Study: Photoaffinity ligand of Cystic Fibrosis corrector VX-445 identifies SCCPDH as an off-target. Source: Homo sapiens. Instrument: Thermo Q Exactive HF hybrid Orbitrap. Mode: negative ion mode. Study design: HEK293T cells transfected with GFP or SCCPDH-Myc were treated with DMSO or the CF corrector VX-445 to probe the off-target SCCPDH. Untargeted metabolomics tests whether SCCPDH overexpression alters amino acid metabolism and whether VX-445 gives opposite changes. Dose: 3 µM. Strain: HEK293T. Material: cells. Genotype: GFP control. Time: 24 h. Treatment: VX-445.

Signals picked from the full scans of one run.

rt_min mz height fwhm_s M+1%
1.31 309.153 2.8e4 4 -
1.31 201.149 2.5e4 5 -
1.31 270.208 2.5e4 4 -
1.31 461.203 2.3e4 11 -
1.31 461.240 2.3e4 11 -
1.31 211.134 2.3e4 7 -
1.31 106.041 1.9e5 2 -
1.31 171.102 1.5e5 5 -
1.31 215.092 8.6e4 5 -
1.31 283.111 6.6e4 3 -
1.31 144.045 4.0e4 3 -
1.31 349.151 3.5e4 6 -
1.31 373.150 2.6e4 7 -
1.31 219.030 1.2e5 4 -
1.31 121.029 1.0e5 4 -
1.31 335.135 5.2e4 4 -
1.31 505.011 3.0e4 17 -
1.31 139.076 2.9e4 7 -
1.31 299.186 2.4e4 5 -
1.31 285.171 2.4e4 5 -
1.31 135.044 2.2e4 4 -
1.32 229.144 6.1e4 6 -
1.32 113.060 5.3e4 9 -
1.32 146.054 5.1e4 3 -
1.32 483.009 3.3e4 16 -
1.32 153.091 2.7e4 7 -
1.32 245.139 2.3e4 5 -
1.32 187.007 7.9e4 4 -
1.32 215.129 6.6e4 5 -
1.32 97.066 6.1e4 10 -
1.32 347.135 5.7e4 4 -
1.32 333.119 4.5e4 4 -
1.32 257.103 3.2e4 12 -
1.32 301.166 2.7e4 7 -
1.33 361.151 6.3e4 6 -
1.33 269.006 2.4e4 20 -
1.33 407.156 2.3e4 10 -
1.33 199.097 1.1e5 5 -
1.33 341.004 6.0e4 25 -
1.33 315.145 4.7e4 8 -
1.33 213.113 4.1e4 6 -
1.33 157.086 3.6e4 8 -
1.33 319.140 3.1e4 7 -
1.34 155.071 6.0e4 9 -
1.34 273.017 5.2e4 19 -
1.34 187.133 4.2e4 5 -
1.34 287.150 2.6e4 6 -
1.34 155.107 4.2e4 4 -
1.34 301.012 3.1e4 20 -
1.34 118.992 2.4e4 14 -
1.34 427.021 2.3e4 12 -
1.35 241.108 1.1e5 5 -
1.35 172.991 6.2e4 4 -
1.35 213.015 1.1e5 4 -
1.35 407.192 6.8e4 5 33
1.35 305.124 4.8e4 5 -
1.35 481.229 4.1e4 8 -
1.35 363.166 3.3e4 10 -
1.35 379.198 2.4e4 8 -
1.35 173.118 7.0e4 5 -
1.35 301.129 2.6e4 7 -
1.35 137.060 2.5e4 9 -
1.36 345.156 1.3e5 4 17
1.36 419.193 1.1e5 9 22
1.36 317.161 8.5e4 4 19
1.36 273.135 7.1e4 9 -
1.36 257.140 4.4e4 7 -
1.36 162.982 3.8e4 18 -
1.36 347.171 3.2e4 9 -
1.36 269.140 2.5e4 10 -
1.36 201.113 1.4e5 4 12
1.36 333.156 8.3e4 6 24
1.36 391.198 7.0e4 8 25
1.36 323.013 6.7e4 19 -
1.36 493.230 6.2e4 10 -
1.36 227.092 6.2e4 6 -
1.36 127.039 4.9e4 5 -
1.36 271.119 4.4e4 7 -
1.36 465.234 3.7e4 9 -
1.36 212.998 2.6e4 2 -
1.36 225.113 2.3e4 7 -
1.36 471.009 2.3e4 20 -
1.37 317.124 1.0e5 4 14
1.37 289.129 9.2e4 6 -
1.37 185.081 7.7e4 8 -
1.37 87.009 6.2e4 12 -
1.37 421.208 3.0e4 8 -
1.37 142.992 2.8e4 22 -
1.37 393.177 2.6e4 6 -
1.37 379.161 3.2e4 5 -
1.37 214.993 2.5e4 25 -
1.37 255.124 2.4e4 12 -
1.37 255.026 2.4e4 19 -
1.38 567.267 2.7e4 10 -
1.38 106.040 2.0e5 1 -
1.38 228.160 1.3e5 4 18
1.38 128.996 2.9e4 27 -
1.38 108.045 3.2e4 3 -
1.39 239.129 4.3e4 4 -
1.39 331.140 4.1e4 6 -
1.39 125.096 2.6e4 6 -
1.40 135.970 7.0e4 4 -
1.41 236.096 7.0e4 4 -
1.41 152.996 4.2e4 29 -
1.41 214.145 1.6e5 3 13
1.41 159.102 4.6e4 6 -
1.42 169.086 2.3e4 13 -
1.43 170.985 5.4e4 3 -
1.43 180.878 4.1e4 2 -
1.43 106.040 2.3e5 1 -
1.43 740.549 1.6e5 4 48
1.43 178.880 9.7e4 3 -
1.44 287.114 3.5e4 5 -
1.44 200.129 4.1e4 3 -
1.44 160.062 2.6e4 3 -
1.45 173.081 2.1e5 6 9
1.45 259.119 7.9e4 11 -
1.45 215.092 7.4e4 6 -
1.45 223.020 2.7e4 19 -
1.45 203.092 2.4e4 5 -
1.45 297.171 2.4e4 4 -
1.45 747.520 3.4e4 3 49
1.45 527.035 2.6e4 5 -
1.45 171.066 5.7e4 7 -
1.45 777.550 4.6e4 5 -
1.45 157.872 4.0e4 4 -
1.45 127.076 2.9e4 7 -
1.45 545.026 2.6e4 21 -
1.45 803.566 2.5e4 4 -
1.46 155.873 8.7e4 5 -
1.46 255.088 4.5e4 6 -
1.46 491.017 3.4e4 5 -
1.46 136.862 3.0e4 2 -
1.46 594.342 5.7e4 3 -
1.46 371.059 4.9e4 4 -
1.46 409.273 4.4e4 3 -
1.46 261.134 4.3e4 4 -
1.46 526.352 3.6e4 3 -
1.46 566.311 2.8e4 3 -
1.46 459.149 2.7e4 3 -
1.46 401.107 2.5e4 3 -
1.47 186.113 1.1e5 3 11
1.47 566.347 1.0e5 3 32
1.47 113.988 8.7e4 3 -
1.47 776.547 7.9e4 5 -
1.47 364.995 7.8e4 3 -
1.47 528.274 6.9e4 4 27
1.47 241.072 5.8e4 3 -
1.47 552.274 5.5e4 3 28
1.47 802.563 5.3e4 4 -
1.47 301.121 4.9e4 3 -
1.47 285.126 3.2e4 3 -
1.47 554.289 3.0e4 3 -
1.47 509.008 2.6e4 3 -
1.47 523.023 2.6e4 6 -
1.47 251.002 2.6e4 3 -
1.47 452.279 2.6e4 3 -
1.47 415.122 2.5e4 2 -
1.47 531.010 2.5e4 18 -
1.47 505.033 2.4e4 4 -
1.47 479.017 2.4e4 8 -
1.47 568.326 2.3e4 3 -
1.47 397.014 2.3e4 5 -
1.47 485.338 2.1e5 4 25
1.47 506.289 1.5e5 3 30
1.47 540.331 1.4e5 3 29
1.47 207.012 1.3e5 3 -
1.47 391.290 8.2e4 3 22
1.47 199.170 7.1e4 3 -
1.47 226.978 6.7e4 2 -
1.47 481.013 5.3e4 4 -
1.47 395.257 4.2e4 3 -
1.47 511.183 3.8e4 3 -
1.47 495.029 3.7e4 4 -
1.47 229.108 3.4e4 9 -
1.47 499.004 3.4e4 6 -
1.47 173.046 3.3e4 3 -
1.47 287.084 3.2e4 3 -
1.47 568.363 2.8e4 3 -
1.47 509.044 2.6e4 5 -
1.47 526.998 2.5e4 4 -
1.47 473.027 2.5e4 4 -
1.47 750.531 2.4e4 4 -
1.47 213.077 2.2e4 12 -
1.48 509.289 7.4e4 4 -
1.48 431.016 7.4e4 4 -
1.48 483.152 6.6e4 3 29
1.48 797.607 6.3e4 5 44
1.48 449.007 6.2e4 4 -
1.48 478.294 5.3e4 3 26
1.48 478.258 4.7e4 3 -
1.48 445.032 4.6e4 4 -
1.48 513.019 4.1e4 6 -
1.48 409.236 3.9e4 3 -
1.48 427.005 3.8e4 4 -
1.48 459.011 3.7e4 4 -
1.48 477.038 3.7e4 3 -
1.48 694.432 3.4e4 2 -
1.48 441.020 3.3e4 4 -
1.48 477.002 3.3e4 3 -
